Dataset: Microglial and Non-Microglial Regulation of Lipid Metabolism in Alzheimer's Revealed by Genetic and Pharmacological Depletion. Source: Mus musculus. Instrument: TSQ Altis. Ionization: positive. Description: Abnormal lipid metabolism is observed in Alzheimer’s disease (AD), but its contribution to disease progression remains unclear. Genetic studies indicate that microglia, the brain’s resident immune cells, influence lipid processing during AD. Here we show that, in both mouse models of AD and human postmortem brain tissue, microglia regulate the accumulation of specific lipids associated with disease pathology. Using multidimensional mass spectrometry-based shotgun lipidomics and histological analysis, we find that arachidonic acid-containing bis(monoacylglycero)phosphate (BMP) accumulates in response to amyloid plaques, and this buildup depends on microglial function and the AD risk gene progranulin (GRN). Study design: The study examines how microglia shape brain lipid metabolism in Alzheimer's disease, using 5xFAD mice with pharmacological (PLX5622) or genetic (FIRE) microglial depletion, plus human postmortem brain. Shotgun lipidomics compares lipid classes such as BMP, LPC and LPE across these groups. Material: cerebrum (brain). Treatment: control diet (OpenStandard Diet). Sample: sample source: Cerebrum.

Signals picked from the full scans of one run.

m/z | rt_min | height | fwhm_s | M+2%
515.3 | 0.23 | 7.4e4 | 6 | -
514.6 | 0.23 | 6.7e4 | 5 | -
465.2 | 0.23 | 6.0e4 | 4 | -
460.1 | 0.23 | 5.9e4 | 7 | -
466.2 | 0.23 | 5.2e4 | 4 | -
352.1 | 0.23 | 5.0e4 | 9 | -
578.5 | 0.23 | 4.4e4 | 8 | -
461.2 | 0.23 | 4.4e4 | 6 | -
285.1 | 0.24 | 8.2e5 | 4 | -
225.1 | 0.24 | 3.2e5 | 4 | -
273.1 | 0.24 | 2.8e5 | 4 | -
431.1 | 0.24 | 1.4e5 | 4 | -
375.1 | 0.24 | 1.4e5 | 4 | -
453.1 | 0.24 | 1.2e5 | 4 | -
596.5 | 0.24 | 1.0e5 | 5 | -
597.3 | 0.24 | 9.0e4 | 4 | -
489.1 | 0.24 | 8.8e4 | 4 | -
593.3 | 0.24 | 8.5e4 | 5 | -
488.3 | 0.24 | 7.8e4 | 4 | -
374.3 | 0.24 | 7.6e4 | 4 | -
432.2 | 0.24 | 6.7e4 | 7 | -
598.3 | 0.24 | 6.0e4 | 5 | -
572.2 | 0.24 | 5.3e4 | 5 | -
550.2 | 0.24 | 4.5e4 | 5 | -
264.1 | 0.24 | 2.8e4 | 5 | -
362.3 | 0.24 | 2.1e4 | 9 | -
563.3 | 0.26 | 7.9e5 | 4 | -
565.3 | 0.26 | 7.0e5 | 4 | 29
211.0 | 0.26 | 4.9e5 | 4 | -
562.3 | 0.26 | 4.8e5 | 5 | -
155.0 | 0.26 | 4.7e5 | 4 | -
174.1 | 0.26 | 4.4e5 | 5 | -
561.4 | 0.26 | 4.2e5 | 5 | -
209.0 | 0.26 | 3.4e5 | 4 | -
214.1 | 0.26 | 2.4e5 | 4 | -
443.2 | 0.26 | 1.8e5 | 4 | -
410.3 | 0.26 | 1.0e5 | 4 | -
486.2 | 0.26 | 9.4e4 | 5 | -
570.4 | 0.26 | 9.1e4 | 5 | -
336.1 | 0.26 | 9.0e4 | 4 | -
411.2 | 0.26 | 8.8e4 | 4 | -
315.1 | 0.26 | 8.4e4 | 5 | -
568.7 | 0.26 | 7.3e4 | 4 | -
583.3 | 0.26 | 6.9e4 | 5 | -
487.2 | 0.26 | 6.6e4 | 6 | -
560.7 | 0.26 | 5.7e4 | 6 | -
568.0 | 0.26 | 4.6e4 | 6 | -
276.3 | 0.26 | 1.8e4 | 5 | -
537.4 | 0.26 | 1.8e4 | 8 | -
493.1 | 0.26 | 1.6e4 | 20 | -
528.2 | 0.27 | 5.0e5 | 4 | -
527.3 | 0.27 | 3.4e5 | 4 | -
532.3 | 0.27 | 2.7e5 | 4 | -
530.2 | 0.27 | 1.5e5 | 5 | -
521.2 | 0.27 | 1.1e5 | 4 | -
531.4 | 0.27 | 9.0e4 | 4 | -
520.3 | 0.27 | 5.8e4 | 14 | -
578.9 | 0.27 | 5.1e4 | 5 | -
396.4 | 0.27 | 4.2e4 | 13 | -
405.5 | 0.27 | 4.1e4 | 5 | -
324.3 | 0.27 | 3.5e4 | 4 | -
433.9 | 0.27 | 3.3e4 | 5 | -
580.3 | 0.27 | 3.2e4 | 7 | -
224.1 | 0.27 | 3.1e4 | 6 | -
402.8 | 0.27 | 2.8e4 | 6 | -
581.1 | 0.27 | 2.2e4 | 7 | -
582.8 | 0.27 | 1.7e4 | 15 | -
446.3 | 0.27 | 1.3e4 | 6 | -
351.1 | 0.29 | 4.1e5 | 4 | -
385.2 | 0.29 | 3.4e5 | 4 | -
503.3 | 0.29 | 2.9e5 | 4 | -
448.2 | 0.29 | 1.2e5 | 5 | -
425.3 | 0.29 | 1.0e5 | 4 | -
518.2 | 0.29 | 8.8e4 | 4 | -
198.1 | 0.29 | 6.4e4 | 4 | -
420.1 | 0.29 | 6.3e4 | 5 | -
270.1 | 0.29 | 6.1e4 | 5 | -
388.1 | 0.29 | 5.7e4 | 6 | -
450.7 | 0.29 | 3.4e4 | 7 | -
456.1 | 0.29 | 3.0e4 | 7 | -
506.7 | 0.29 | 1.4e4 | 5 | -
347.1 | 0.30 | 1.2e6 | 4 | -
348.2 | 0.30 | 5.2e5 | 4 | -
400.0 | 0.30 | 3.7e5 | 4 | -
391.1 | 0.30 | 1.4e5 | 4 | -
576.3 | 0.30 | 9.7e4 | 5 | -
577.2 | 0.30 | 9.6e4 | 5 | -
184.0 | 0.30 | 9.5e4 | 5 | -
390.2 | 0.30 | 9.4e4 | 4 | -
543.1 | 0.30 | 6.4e4 | 5 | -
477.3 | 0.30 | 4.9e4 | 5 | -
476.4 | 0.30 | 4.9e4 | 5 | -
542.3 | 0.30 | 4.7e4 | 7 | -
442.2 | 0.30 | 4.1e4 | 5 | -
381.9 | 0.30 | 2.3e4 | 7 | -
265.1 | 0.32 | 6.5e5 | 4 | -
299.1 | 0.32 | 2.0e5 | 4 | -
408.2 | 0.32 | 1.5e5 | 6 | -
407.3 | 0.32 | 1.1e5 | 6 | -
460.2 | 0.32 | 5.4e4 | 5 | -
190.1 | 0.32 | 3.5e4 | 5 | -
549.8 | 0.32 | 2.0e4 | 8 | -
383.9 | 0.32 | 1.7e4 | 6 | -
459.6 | 0.32 | 1.6e4 | 7 | -
313.1 | 0.33 | 2.7e5 | 4 | -
479.2 | 0.33 | 2.3e5 | 4 | -
449.2 | 0.33 | 9.2e4 | 4 | -
483.3 | 0.33 | 1.6e4 | 5 | -
533.6 | 0.33 | 1.1e4 | 5 | -
418.2 | 0.35 | 4.0e5 | 4 | -
417.3 | 0.35 | 4.0e5 | 4 | -
501.2 | 0.35 | 1.2e5 | 4 | -
522.3 | 0.35 | 7.3e4 | 12 | -
236.0 | 0.35 | 4.2e4 | 5 | -
534.4 | 0.35 | 4.0e4 | 6 | -
423.4 | 0.35 | 3.6e4 | 5 | -
486.5 | 0.35 | 2.9e4 | 5 | -
500.5 | 0.35 | 2.7e4 | 6 | -
499.4 | 0.35 | 1.6e4 | 8 | -
177.0 | 0.36 | 6.3e5 | 4 | -
293.1 | 0.36 | 4.6e5 | 4 | -
179.0 | 0.36 | 1.9e5 | 5 | -
178.0 | 0.36 | 1.5e5 | 4 | -
180.0 | 0.36 | 1.1e5 | 5 | -
344.0 | 0.36 | 6.0e4 | 4 | -
593.7 | 0.36 | 4.7e4 | 6 | -
598.2 | 0.36 | 3.9e4 | 5 | -
498.7 | 0.36 | 3.7e4 | 5 | -
469.2 | 0.36 | 2.7e4 | 4 | -
472.5 | 0.36 | 2.7e4 | 7 | -
499.2 | 0.36 | 2.7e4 | 6 | -
597.3 | 0.36 | 2.3e4 | 4 | -
276.1 | 0.36 | 1.8e4 | 5 | -
283.1 | 0.38 | 4.1e5 | 4 | -
157.0 | 0.38 | 3.7e5 | 5 | -
363.3 | 0.38 | 3.4e5 | 5 | -
191.0 | 0.38 | 2.5e5 | 8 | -
281.0 | 0.38 | 2.0e5 | 4 | -
361.1 | 0.38 | 1.7e5 | 4 | -
360.1 | 0.38 | 1.4e5 | 4 | -
255.0 | 0.38 | 7.3e4 | 4 | -
505.3 | 0.38 | 4.6e4 | 5 | -
550.2 | 0.38 | 3.4e4 | 7 | -
591.0 | 0.38 | 3.2e4 | 6 | -
256.1 | 0.38 | 3.0e4 | 6 | -
471.1 | 0.38 | 2.8e4 | 14 | -
549.2 | 0.38 | 2.6e4 | 5 | -
559.5 | 0.38 | 1.9e4 | 9 | -
442.5 | 0.38 | 1.6e4 | 3 | -
298.3 | 0.38 | 1.2e4 | 13 | -
233.0 | 0.39 | 3.4e5 | 5 | -
207.0 | 0.39 | 2.3e5 | 4 | -
227.0 | 0.39 | 2.1e5 | 4 | -
193.0 | 0.39 | 1.5e5 | 7 | -
237.1 | 0.39 | 1.4e5 | 7 | -
206.0 | 0.39 | 8.0e4 | 4 | -
529.2 | 0.39 | 5.0e4 | 6 | -
326.1 | 0.39 | 3.8e4 | 4 | -
472.0 | 0.39 | 2.5e4 | 5 | -
528.6 | 0.39 | 2.5e4 | 6 | -
474.3 | 0.39 | 2.1e4 | 8 | -
587.0 | 0.39 | 2.0e4 | 5 | -
152.0 | 0.39 | 1.6e4 | 4 | -
584.6 | 0.39 | 1.5e4 | 6 | -
385.1 | 0.41 | 1.2e5 | 4 | -
409.1 | 0.41 | 8.2e4 | 4 | -
536.1 | 0.41 | 6.1e4 | 6 | -
427.3 | 0.41 | 4.9e4 | 5 | -
382.3 | 0.41 | 4.8e4 | 3 | -
457.1 | 0.41 | 3.8e4 | 6 | -
470.3 | 0.41 | 2.1e4 | 12 | -
430.3 | 0.42 | 3.2e4 | 5 | -
374.2 | 0.42 | 3.2e4 | 4 | -
503.7 | 0.42 | 3.1e4 | 4 | -
558.6 | 0.42 | 2.6e4 | 4 | -
242.2 | 0.42 | 2.5e4 | 4 | -
189.9 | 0.42 | 2.0e4 | 6 | -
420.1 | 0.42 | 1.9e4 | 4 | -
556.4 | 0.42 | 1.7e4 | 8 | -
401.7 | 0.44 | 5.9e4 | 5 | -
436.3 | 0.44 | 1.9e4 | 5 | -
515.4 | 0.44 | 1.6e4 | 9 | -
469.7 | 0.44 | 9.3e3 | 7 | -
336.1 | 0.45 | 6.6e4 | 4 | -
391.9 | 0.45 | 6.0e4 | 8 | -
187.0 | 0.47 | 3.1e5 | 4 | -
525.2 | 0.47 | 2.8e4 | 4 | -
262.0 | 0.48 | 1.5e5 | 9 | -
522.3 | 0.48 | 7.7e4 | 4 | -
585.1 | 0.48 | 6.8e4 | 6 | -
582.3 | 0.48 | 3.6e4 | 4 | -
584.2 | 0.48 | 3.4e4 | 4 | -
592.4 | 0.48 | 3.4e4 | 4 | -
599.4 | 0.48 | 1.9e4 | 4 | -
